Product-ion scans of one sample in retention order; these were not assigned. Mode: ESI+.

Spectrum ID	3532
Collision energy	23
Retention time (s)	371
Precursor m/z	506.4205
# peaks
  428.4013[922]
  227.9391[897]
  206.1492[809]
  201.0708[944]
  103.1363[826]
  93.9152[790]
  89.9996[847]
  66.8931[999]

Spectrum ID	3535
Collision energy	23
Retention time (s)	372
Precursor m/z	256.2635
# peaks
  256.2632[999]

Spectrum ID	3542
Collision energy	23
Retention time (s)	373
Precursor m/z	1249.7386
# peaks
  1249.7384[999]

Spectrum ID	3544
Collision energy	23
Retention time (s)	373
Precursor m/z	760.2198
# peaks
  619.5270[67]
  618.5175[65]
  505.1047[101]
  431.0877[89]
  429.0890[79]
  417.0359[55]
  361.0259[48]
  357.0685[53]
  355.0713[59]
  301.0590[97]
  300.0617[65]
  299.0614[169]
  281.0518[68]
  184.0732[999]

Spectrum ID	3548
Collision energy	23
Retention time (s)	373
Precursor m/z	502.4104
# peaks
  415.0396[773]
  395.4140[317]
  370.0900[319]
  309.9496[323]
  299.0621[999]
  281.0526[369]
  276.9119[327]
  271.7887[329]
  192.8285[379]
  111.9035[395]

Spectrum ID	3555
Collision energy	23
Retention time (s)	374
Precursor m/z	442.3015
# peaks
  442.3006[999]
  277.8138[14]
  168.8174[13]
  151.1464[13]
  146.8651[12]
  129.8878[13]
  104.1262[11]
  81.0821[14]
  74.9155[13]
  69.0437[14]

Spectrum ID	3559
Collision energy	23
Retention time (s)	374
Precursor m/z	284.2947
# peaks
  284.2946[999]

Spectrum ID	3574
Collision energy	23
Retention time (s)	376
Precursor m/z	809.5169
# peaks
  725.4848[105]
  724.4890[880]
  668.5335[236]
  665.4160[123]
  549.4890[370]
  446.1566[114]
  368.2643[101]
  334.8886[98]
  266.1354[109]
  185.0763[117]
  184.0733[999]
  129.9585[115]
  91.9242[93]

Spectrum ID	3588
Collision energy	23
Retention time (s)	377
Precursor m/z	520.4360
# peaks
  259.1902[629]
  226.0116[649]
  178.2016[559]
  102.1276[999]

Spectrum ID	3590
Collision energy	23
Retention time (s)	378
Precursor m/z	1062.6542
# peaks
  1062.6547[999]

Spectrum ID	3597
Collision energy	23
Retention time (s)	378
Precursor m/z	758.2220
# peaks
  617.5121[474]
  573.4871[175]
  503.1073[505]
  429.0887[600]
  415.0364[460]
  359.0289[395]
  355.0698[431]
  299.0617[999]
  281.0509[391]
  239.0948[206]
  225.0432[120]
  221.0841[223]
  184.0733[633]
  149.0450[115]

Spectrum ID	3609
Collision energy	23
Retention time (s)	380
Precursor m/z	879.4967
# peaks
  879.4963[999]
  759.4266[8]
  597.2408[9]
  575.5012[9]
  286.9902[187]
  184.0732[11]

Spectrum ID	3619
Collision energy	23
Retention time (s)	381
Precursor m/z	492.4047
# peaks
  412.2182[519]
  407.7778[510]
  264.2678[999]
  236.0722[538]
  231.8231[460]
  227.0721[439]
  201.0698[502]
  151.8075[587]
  100.9214[479]
  90.8998[447]

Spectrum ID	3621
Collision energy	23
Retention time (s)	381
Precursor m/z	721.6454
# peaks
  721.6448[999]
  380.3165[18]
  184.0732[372]

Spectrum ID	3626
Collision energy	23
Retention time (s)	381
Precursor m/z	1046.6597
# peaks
  1046.6593[999]
  884.6046[5]

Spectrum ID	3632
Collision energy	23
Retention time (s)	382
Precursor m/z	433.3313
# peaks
  377.1871[999]
  252.9605[634]
  227.0251[514]
  191.9014[544]
  104.0917[546]
  103.9967[625]

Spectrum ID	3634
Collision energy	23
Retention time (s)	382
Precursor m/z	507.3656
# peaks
  507.3652[999]
  479.7904[14]
  359.8478[13]
  349.7934[14]
  302.8922[13]
  207.7540[12]
  201.9289[13]
  113.0941[14]
  107.1403[12]
  106.0658[16]
  101.9175[15]

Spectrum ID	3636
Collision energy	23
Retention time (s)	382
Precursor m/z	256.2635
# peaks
  256.2632[999]

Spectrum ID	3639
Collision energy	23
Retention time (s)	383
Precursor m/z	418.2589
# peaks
  376.4071[999]
  286.1929[786]
  178.8302[705]
  131.8737[819]
  126.0878[685]
  119.1373[865]
  113.1511[683]
  66.9509[873]

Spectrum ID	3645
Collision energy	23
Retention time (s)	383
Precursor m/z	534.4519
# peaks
  534.4511[999]
  303.0048[642]
  194.1576[783]
  70.0399[775]
  60.9005[715]

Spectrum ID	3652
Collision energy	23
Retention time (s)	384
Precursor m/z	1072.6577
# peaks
  1072.6570[999]
  1054.6482[16]
  910.6065[7]
  184.0729[5]

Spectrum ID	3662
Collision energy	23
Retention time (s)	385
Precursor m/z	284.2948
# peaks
  284.2946[999]

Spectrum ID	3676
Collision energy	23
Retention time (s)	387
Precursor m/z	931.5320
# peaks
  931.5235[999]
  689.5087[26]
  671.5002[337]
  649.5178[128]
  287.9931[22]
  286.9903[66]
  283.0189[470]
  202.0891[20]

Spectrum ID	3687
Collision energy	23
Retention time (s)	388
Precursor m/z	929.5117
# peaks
  929.5118[999]
  286.9902[214]

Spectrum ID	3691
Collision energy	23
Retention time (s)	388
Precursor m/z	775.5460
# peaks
  339.2893[256]
  185.0771[92]
  184.0732[999]

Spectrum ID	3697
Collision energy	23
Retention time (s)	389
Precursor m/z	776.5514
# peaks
  184.0732[999]

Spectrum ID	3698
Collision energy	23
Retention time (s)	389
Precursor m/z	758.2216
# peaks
  700.4876[535]
  617.5131[242]
  573.4883[356]
  503.1069[630]
  429.0888[737]
  415.0366[490]
  359.0291[403]
  355.0699[489]
  339.2897[304]
  299.0617[997]
  281.0509[421]
  239.0955[210]
  207.9981[999]
  184.0732[648]

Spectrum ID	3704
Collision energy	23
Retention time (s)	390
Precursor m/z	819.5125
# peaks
  819.5119[999]
  751.5059[12]
  481.2299[7]
  463.2203[7]
  184.0734[28]

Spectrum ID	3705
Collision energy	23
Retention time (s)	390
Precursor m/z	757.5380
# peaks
  700.4911[112]
  572.4715[121]
  550.4895[230]
  503.1071[366]
  429.0891[395]
  415.0372[234]
  359.0286[176]
  355.0703[274]
  339.2895[171]
  299.0616[557]
  281.0512[186]
  239.0953[113]
  207.9981[999]
  184.0736[136]

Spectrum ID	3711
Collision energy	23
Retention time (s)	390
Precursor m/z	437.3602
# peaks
  437.3599[999]
  360.8675[12]
  105.0451[10]
  74.9681[13]

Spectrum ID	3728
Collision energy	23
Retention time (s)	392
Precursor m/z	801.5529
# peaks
  742.4470[58]
  219.1743[999]
  184.0733[526]

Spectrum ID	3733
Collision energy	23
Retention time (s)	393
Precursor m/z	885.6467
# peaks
  625.5177[434]
  341.3051[62]
  339.2895[100]
  283.0189[130]
  102.1277[999]

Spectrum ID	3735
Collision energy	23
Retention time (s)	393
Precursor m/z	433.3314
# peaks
  377.1882[999]
  363.1198[867]
  297.3388[841]
  125.1588[826]
  111.9574[792]
  85.0277[783]
  80.0997[834]
  71.0769[822]
  62.9414[858]

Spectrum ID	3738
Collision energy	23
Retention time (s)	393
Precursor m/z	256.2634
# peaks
  256.2633[999]

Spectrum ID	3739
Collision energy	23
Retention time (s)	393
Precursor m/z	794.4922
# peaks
  726.5038[999]
  667.4302[291]
  543.4377[62]

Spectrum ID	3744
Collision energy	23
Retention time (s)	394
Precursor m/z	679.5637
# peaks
  185.0768[179]
  184.0732[999]

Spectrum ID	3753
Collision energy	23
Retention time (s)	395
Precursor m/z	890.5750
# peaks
  794.8544[375]
  726.5022[506]
  517.8194[359]
  306.0135[327]
  184.0738[999]

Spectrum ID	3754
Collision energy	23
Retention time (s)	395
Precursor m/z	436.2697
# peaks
  389.7974[490]
  346.7854[510]
  343.0864[420]
  211.0374[508]
  202.0657[999]
  174.9864[439]
  140.9148[438]
  140.0494[442]
  82.0587[425]

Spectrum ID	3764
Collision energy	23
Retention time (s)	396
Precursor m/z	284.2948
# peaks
  284.2946[999]

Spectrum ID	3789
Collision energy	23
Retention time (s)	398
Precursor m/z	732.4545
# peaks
  732.4547[75]
  186.0776[77]
  185.0768[236]
  184.0732[999]

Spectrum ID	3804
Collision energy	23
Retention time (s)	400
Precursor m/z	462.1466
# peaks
  303.7163[538]
  202.0657[999]
  177.0133[538]
  171.0897[551]
  121.0297[514]

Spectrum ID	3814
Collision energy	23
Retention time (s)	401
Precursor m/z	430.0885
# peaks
  430.0892[665]
  361.0260[57]
  360.0287[999]
  359.0285[326]
  342.0180[213]
  341.0176[65]
  167.0554[75]
  149.0449[61]
  91.0573[93]
  73.0468[96]

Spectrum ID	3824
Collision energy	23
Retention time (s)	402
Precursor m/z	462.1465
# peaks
  412.9669[899]
  328.4547[875]
  222.4041[860]
  136.5624[976]
  129.6977[813]
  123.2032[843]
  92.2927[869]
  89.6738[999]
  83.7706[897]
  62.7701[807]
  58.9905[875]
  51.7496[908]

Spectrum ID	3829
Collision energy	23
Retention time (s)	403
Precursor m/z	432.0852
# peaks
  432.0869[852]
  363.0233[42]
  362.0263[999]
  361.0260[415]
  360.0287[233]
  344.0153[254]
  343.0155[100]
  342.0183[59]
  167.0555[58]
  149.0448[52]
  91.0574[102]
  73.0468[136]

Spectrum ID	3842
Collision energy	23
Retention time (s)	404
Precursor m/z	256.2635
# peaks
  256.2632[999]
  256.1864[7]

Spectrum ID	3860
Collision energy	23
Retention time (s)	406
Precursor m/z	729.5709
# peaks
  711.5609[147]
  184.0730[999]

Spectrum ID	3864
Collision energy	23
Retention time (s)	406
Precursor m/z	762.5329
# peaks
  622.4897[50]
  621.4869[999]
  577.5186[936]
  184.0733[88]

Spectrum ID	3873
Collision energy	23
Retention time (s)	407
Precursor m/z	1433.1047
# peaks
  1433.1062[165]
  913.6057[50]
  730.5373[325]
  703.5739[210]
  184.0732[999]

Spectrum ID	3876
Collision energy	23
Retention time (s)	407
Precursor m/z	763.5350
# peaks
  622.4904[627]
  621.4875[43]
  578.5219[999]
  577.5186[125]
  184.0733[74]

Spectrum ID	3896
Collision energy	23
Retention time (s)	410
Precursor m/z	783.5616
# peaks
  741.4462[66]
  726.5613[61]
  697.4773[98]
  643.4682[87]
  599.5015[172]
  577.5185[225]
  207.9980[999]
  184.0732[227]

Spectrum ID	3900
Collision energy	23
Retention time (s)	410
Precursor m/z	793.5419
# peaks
  793.5516[89]
  725.5559[999]
  666.4824[441]
  542.4890[45]
  184.0732[379]

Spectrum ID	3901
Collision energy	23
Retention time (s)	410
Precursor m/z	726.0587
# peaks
  667.4865[386]
  666.4829[999]
  543.4930[89]
  542.4902[291]
  86.0964[88]

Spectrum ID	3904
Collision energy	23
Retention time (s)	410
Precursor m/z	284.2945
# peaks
  284.2946[999]

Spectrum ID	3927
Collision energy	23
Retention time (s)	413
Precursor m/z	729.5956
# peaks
  711.5608[92]
  670.4492[213]
  546.4570[100]
  184.0731[999]
  146.9817[67]

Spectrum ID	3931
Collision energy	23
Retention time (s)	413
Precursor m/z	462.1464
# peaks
  410.7039[738]
  336.3768[771]
  252.2690[999]
  157.0087[833]
  130.8977[838]
  109.9003[705]
  88.9238[734]
  65.9018[806]
  64.9057[803]

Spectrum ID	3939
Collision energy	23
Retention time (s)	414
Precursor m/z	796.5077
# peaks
  728.5194[999]
  669.4459[250]
  545.4539[47]
  184.0733[58]

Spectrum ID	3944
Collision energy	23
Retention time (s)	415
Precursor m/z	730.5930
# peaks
  184.0732[999]

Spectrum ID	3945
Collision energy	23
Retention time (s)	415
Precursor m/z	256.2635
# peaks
  256.2633[999]

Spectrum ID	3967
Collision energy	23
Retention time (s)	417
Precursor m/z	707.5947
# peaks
  185.0768[170]
  184.0732[999]

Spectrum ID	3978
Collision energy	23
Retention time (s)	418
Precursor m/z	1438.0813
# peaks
  733.5569[280]
  732.5536[284]
  707.5401[207]
  706.5356[243]
  185.0769[82]
  184.0732[999]

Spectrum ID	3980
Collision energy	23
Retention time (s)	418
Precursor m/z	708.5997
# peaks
  186.0777[136]
  185.0769[270]
  184.0733[999]

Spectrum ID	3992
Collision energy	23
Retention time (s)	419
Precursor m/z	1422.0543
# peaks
  734.4696[40]
  733.5566[598]
  732.5533[568]
  185.0769[63]
  184.0733[999]

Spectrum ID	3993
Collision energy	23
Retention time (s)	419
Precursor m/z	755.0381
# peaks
  696.4653[427]
  695.4617[999]
  572.4727[234]
  571.4693[619]
  549.4873[168]
  184.0732[59]
  146.9817[341]
  86.0964[154]

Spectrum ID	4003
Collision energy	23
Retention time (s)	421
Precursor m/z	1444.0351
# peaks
  755.5385[65]
  754.5351[999]
  695.4616[225]
  571.4692[61]
  184.0733[41]

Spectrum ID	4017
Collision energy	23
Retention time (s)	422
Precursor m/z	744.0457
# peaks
  184.0732[999]

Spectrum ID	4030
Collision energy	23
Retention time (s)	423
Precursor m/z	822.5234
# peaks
  755.5373[57]
  754.5355[999]
  695.4618[272]
  571.4701[70]
  184.0733[71]

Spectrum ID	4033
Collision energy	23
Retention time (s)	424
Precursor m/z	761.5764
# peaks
  761.5789[307]
  577.5187[81]
  186.0777[188]
  185.0769[296]
  184.0732[999]

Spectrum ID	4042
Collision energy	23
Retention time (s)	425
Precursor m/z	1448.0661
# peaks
  758.5680[91]
  733.5557[80]
  732.5529[964]
  184.0731[999]

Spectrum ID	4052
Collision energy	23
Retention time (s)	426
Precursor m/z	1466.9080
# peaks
  1157.8004[126]
  792.6697[157]
  734.5588[264]
  733.5566[402]
  732.5533[222]
  630.6178[535]
  612.6069[110]
  366.1391[195]
  292.1025[119]
  274.0919[161]
  264.2683[127]
  204.0865[999]
  186.0761[289]
  184.0732[898]

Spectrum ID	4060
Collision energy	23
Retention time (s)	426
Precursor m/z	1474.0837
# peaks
  759.5723[48]
  758.5687[999]
  184.0732[934]

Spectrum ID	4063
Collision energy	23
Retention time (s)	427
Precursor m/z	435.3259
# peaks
  435.3251[999]
  379.2634[7]

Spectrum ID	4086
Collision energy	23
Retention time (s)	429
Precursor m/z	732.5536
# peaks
  732.5532[231]
  184.0732[999]

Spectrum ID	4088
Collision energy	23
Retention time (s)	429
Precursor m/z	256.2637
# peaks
  256.2632[999]

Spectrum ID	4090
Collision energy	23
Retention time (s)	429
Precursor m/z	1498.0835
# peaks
  782.5637[194]
  781.5531[130]
  780.5506[116]
  759.5727[57]
  758.5688[802]
  184.0732[999]

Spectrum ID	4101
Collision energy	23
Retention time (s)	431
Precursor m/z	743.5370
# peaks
  743.5376[778]
  701.4504[47]
  684.4654[490]
  683.4625[68]
  602.5147[472]
  601.5110[108]
  600.5077[92]
  560.4731[210]
  559.4686[51]
  538.4929[71]
  184.0733[999]
  146.9817[171]
  86.0965[54]

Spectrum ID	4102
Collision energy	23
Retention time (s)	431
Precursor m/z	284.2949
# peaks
  284.2946[999]

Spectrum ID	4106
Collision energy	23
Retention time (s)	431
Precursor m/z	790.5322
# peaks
  650.5219[999]
  649.5187[93]
  606.5533[574]
  605.5499[89]

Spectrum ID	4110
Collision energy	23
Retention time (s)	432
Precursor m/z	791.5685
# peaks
  650.5219[999]
  649.5186[94]
  606.5533[582]
  605.5500[93]

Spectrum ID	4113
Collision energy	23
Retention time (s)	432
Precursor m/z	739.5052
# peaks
  739.5068[711]
  696.4652[356]
  680.4992[47]
  599.5028[999]
  598.4882[383]
  576.5078[86]
  313.2735[165]
  184.0734[45]
  164.0083[379]
  120.9659[52]

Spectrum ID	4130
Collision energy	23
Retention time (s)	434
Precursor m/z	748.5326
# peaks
  359.2578[65]
  186.0775[80]
  185.0767[214]
  184.0730[999]

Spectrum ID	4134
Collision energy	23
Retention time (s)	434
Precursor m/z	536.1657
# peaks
  519.1392[57]
  503.1071[373]
  415.0364[426]
  359.0282[122]
  299.0616[999]
  281.0509[249]
  239.0948[64]
  223.0638[57]
  221.0842[44]
  167.0554[125]
  149.0448[97]

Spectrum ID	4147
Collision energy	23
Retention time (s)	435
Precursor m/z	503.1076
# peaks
  503.1073[172]
  415.0365[790]
  359.0285[236]
  344.9765[135]
  341.0177[69]
  299.0616[999]
  281.0509[305]
  239.0949[123]
  221.0844[89]
  167.0554[276]
  149.0448[309]
  91.0574[47]
  73.0468[58]

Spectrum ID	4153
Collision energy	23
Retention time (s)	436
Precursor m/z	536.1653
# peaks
  522.1373[180]
  520.5092[216]
  506.1054[999]
  418.0346[833]
  417.0348[348]
  416.0366[158]
  302.0590[691]
  301.0588[832]
  300.0621[792]
  299.0616[461]
  284.0498[168]
  283.0476[211]
  282.0516[176]
  167.0557[178]

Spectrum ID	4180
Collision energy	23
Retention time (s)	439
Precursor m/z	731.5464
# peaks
  184.0732[999]

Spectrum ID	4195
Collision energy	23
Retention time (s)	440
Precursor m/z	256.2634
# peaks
  256.2632[999]

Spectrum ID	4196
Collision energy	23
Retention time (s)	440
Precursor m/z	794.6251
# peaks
  794.6348[155]
  735.4933[278]
  653.5410[172]
  611.5007[172]
  184.0732[999]
  146.9818[61]

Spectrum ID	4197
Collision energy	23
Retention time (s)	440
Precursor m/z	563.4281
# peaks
  563.4276[999]
  397.3309[5]

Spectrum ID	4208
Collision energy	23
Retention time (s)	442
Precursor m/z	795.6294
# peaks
  795.6334[160]
  736.4963[174]
  612.5039[104]
  185.0769[92]
  184.0731[999]
  146.9817[41]

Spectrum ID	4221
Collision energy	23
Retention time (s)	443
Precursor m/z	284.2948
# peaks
  284.2947[999]

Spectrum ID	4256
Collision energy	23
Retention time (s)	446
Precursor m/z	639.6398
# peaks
  598.7070[539]
  575.8972[475]
  353.3027[631]
  202.0658[999]
  199.2445[489]
  197.1473[510]
  173.0408[533]

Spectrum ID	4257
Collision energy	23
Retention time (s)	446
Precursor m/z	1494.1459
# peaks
  1494.1461[506]
  761.5884[58]
  760.5846[552]
  735.5716[41]
  734.5689[533]
  184.0732[999]

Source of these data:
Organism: Homo sapiens
MS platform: Thermo Orbitrap Exploris 240
Time: 72 hours post infection
Material: cultured fibroblast cells
Strain: HFF-hTERT fibroblasts
Treatment: mock infection
Sample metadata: infection status: Uninfected
Study: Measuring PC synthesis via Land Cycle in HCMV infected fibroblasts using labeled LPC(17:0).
